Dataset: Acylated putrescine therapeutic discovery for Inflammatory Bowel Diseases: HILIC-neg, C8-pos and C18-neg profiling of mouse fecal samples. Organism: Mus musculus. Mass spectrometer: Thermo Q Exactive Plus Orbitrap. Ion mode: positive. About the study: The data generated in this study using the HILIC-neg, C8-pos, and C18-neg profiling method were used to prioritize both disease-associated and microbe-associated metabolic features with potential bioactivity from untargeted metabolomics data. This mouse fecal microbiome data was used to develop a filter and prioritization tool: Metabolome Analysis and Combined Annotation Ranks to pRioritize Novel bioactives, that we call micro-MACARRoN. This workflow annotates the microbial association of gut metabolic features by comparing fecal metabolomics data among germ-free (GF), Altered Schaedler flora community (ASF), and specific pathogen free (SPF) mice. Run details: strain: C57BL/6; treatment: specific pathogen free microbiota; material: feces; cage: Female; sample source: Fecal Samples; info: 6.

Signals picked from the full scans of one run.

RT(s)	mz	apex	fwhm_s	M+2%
435	785.233	5.5e5	7	-
435	582.426	5.1e5	8	-
435	986.221	3.8e5	8	-
436	663.158	1.5e6	9	-
436	770.557	6.7e5	7	-
436	771.226	5.9e5	7	-
436	417.378	4.7e5	4	-
436	582.677	6.4e5	7	-
436	582.928	5.1e5	7	-
436	678.836	5.0e5	7	-
436	485.339	3.6e5	4	-
436	478.426	1.1e6	4	-
436	593.434	5.8e5	5	-
436	454.389	4.7e5	4	-
437	653.454	6.7e5	8	18
437	682.448	6.0e5	4	-
437	861.513	3.7e5	4	-
437	568.428	1.9e6	8	-
437	599.446	1.7e6	7	-
437	985.720	3.7e5	9	-
437	421.329	3.6e5	5	-
437	664.161	4.9e5	9	-
437	756.885	4.0e5	5	-
437	648.483	1.6e6	9	-
437	756.216	9.5e5	7	-
437	770.892	8.7e5	8	-
437	571.420	5.3e5	8	-
438	469.330	7.4e5	5	-
438	963.706	4.3e5	9	-
438	447.347	1.7e6	6	6
438	571.671	8.0e5	8	-
438	688.551	4.3e5	4	-
438	672.489	4.1e5	9	-
438	755.882	9.4e5	7	-
438	649.485	4.6e5	8	-
439	571.922	4.8e5	7	-
439	634.810	4.6e5	9	-
439	652.221	3.6e5	8	-
439	741.207	9.5e5	7	-
439	560.915	4.7e5	6	-
